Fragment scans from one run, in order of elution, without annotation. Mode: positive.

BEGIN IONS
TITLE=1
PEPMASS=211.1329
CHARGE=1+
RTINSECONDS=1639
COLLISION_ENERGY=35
193.1375 100
175.1168 16
110.9018 7
95.1145 3
157.1514 3
81.0109 2
147.0663 2
END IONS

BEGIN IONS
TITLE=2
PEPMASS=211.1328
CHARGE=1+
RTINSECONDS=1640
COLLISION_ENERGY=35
193.1081 100
175.0942 18
111.0170 8
194.1140 6
81.0232 4
157.0855 3
147.0838 2
176.1625 1
END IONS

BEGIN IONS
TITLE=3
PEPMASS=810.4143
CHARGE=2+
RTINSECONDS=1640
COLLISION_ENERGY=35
736.5394 100
680.0340 55
737.5412 20
1164.4607 18
788.0840 16
801.7524 13
722.6142 13
666.0771 11
1165.5203 11
681.0450 9
1065.4773 8
1221.5175 8
793.6688 7
1222.5549 6
1166.4797 5
1066.4502 5
994.4201 4
789.0681 4
END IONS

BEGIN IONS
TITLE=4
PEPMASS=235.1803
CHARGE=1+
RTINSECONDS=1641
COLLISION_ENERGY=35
86.0364 100
166.1136 13
151.1003 2
167.1941 1
END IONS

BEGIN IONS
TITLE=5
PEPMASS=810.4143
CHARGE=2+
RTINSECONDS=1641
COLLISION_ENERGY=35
736.6415 100
680.4351 42
801.8622 37
802.5065 30
737.4847 23
679.8232 22
1164.4187 19
722.7068 17
1165.4885 16
788.2105 15
666.1396 14
1065.4701 9
1222.5223 8
1221.4868 7
1066.3987 6
793.6072 6
789.0341 5
1166.5048 5
END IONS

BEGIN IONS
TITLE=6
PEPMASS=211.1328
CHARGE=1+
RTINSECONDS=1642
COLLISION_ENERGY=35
193.1011 100
175.1114 16
194.2110 10
110.9865 7
157.0880 4
83.0129 4
81.1061 4
95.1148 3
147.1502 2
133.1233 1
END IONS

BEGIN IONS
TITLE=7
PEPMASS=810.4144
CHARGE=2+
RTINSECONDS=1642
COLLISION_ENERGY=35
736.3596 100
737.1099 96
680.0428 94
1164.4442 35
801.8723 28
666.0748 27
788.0507 26
1165.5049 21
681.0069 19
723.1244 17
1065.5096 15
1221.5387 13
722.3686 13
1222.6069 10
1166.5654 8
727.6738 7
994.3414 7
792.9459 6
END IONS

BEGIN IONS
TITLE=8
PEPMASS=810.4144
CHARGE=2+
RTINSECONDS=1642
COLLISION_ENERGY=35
736.5830 100
680.0563 53
801.9830 34
737.5246 24
788.0309 19
1164.5576 19
1165.5134 14
666.1752 11
681.1508 11
722.6100 11
1221.5394 9
1065.4756 7
1222.5288 6
793.4416 6
1066.5239 5
994.4990 5
789.1157 4
1166.4915 4
END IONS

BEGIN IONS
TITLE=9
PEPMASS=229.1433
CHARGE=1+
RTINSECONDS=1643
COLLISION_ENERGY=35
211.1203 100
193.1165 1
END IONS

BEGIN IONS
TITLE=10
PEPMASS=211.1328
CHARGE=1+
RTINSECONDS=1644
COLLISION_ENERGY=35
193.1294 100
175.1218 17
110.9333 9
194.1565 6
83.0270 4
81.0404 3
157.1634 3
147.1393 2
95.0894 2
176.1415 1
END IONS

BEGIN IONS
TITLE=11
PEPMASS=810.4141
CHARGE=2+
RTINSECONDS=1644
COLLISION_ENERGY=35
736.5850 100
680.0600 47
1164.4993 19
737.5577 14
801.8532 13
722.5834 11
681.0329 9
1165.5024 9
788.5770 9
787.8513 9
665.8257 7
1065.4490 7
1221.4932 7
1222.5881 6
793.2492 5
666.4781 5
1166.4297 4
1066.5254 4
END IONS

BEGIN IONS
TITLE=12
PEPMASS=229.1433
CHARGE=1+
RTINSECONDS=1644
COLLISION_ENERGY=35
211.0918 100
END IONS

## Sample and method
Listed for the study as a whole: Jatropha curcas, blank sample
MS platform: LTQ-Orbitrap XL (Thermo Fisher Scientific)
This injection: organism: Jatropha curcas; isolate: KDRI2022_SE15_JC0001; tissue: fruit; dev stage: stage 1 (female flower-buds)
Dataset: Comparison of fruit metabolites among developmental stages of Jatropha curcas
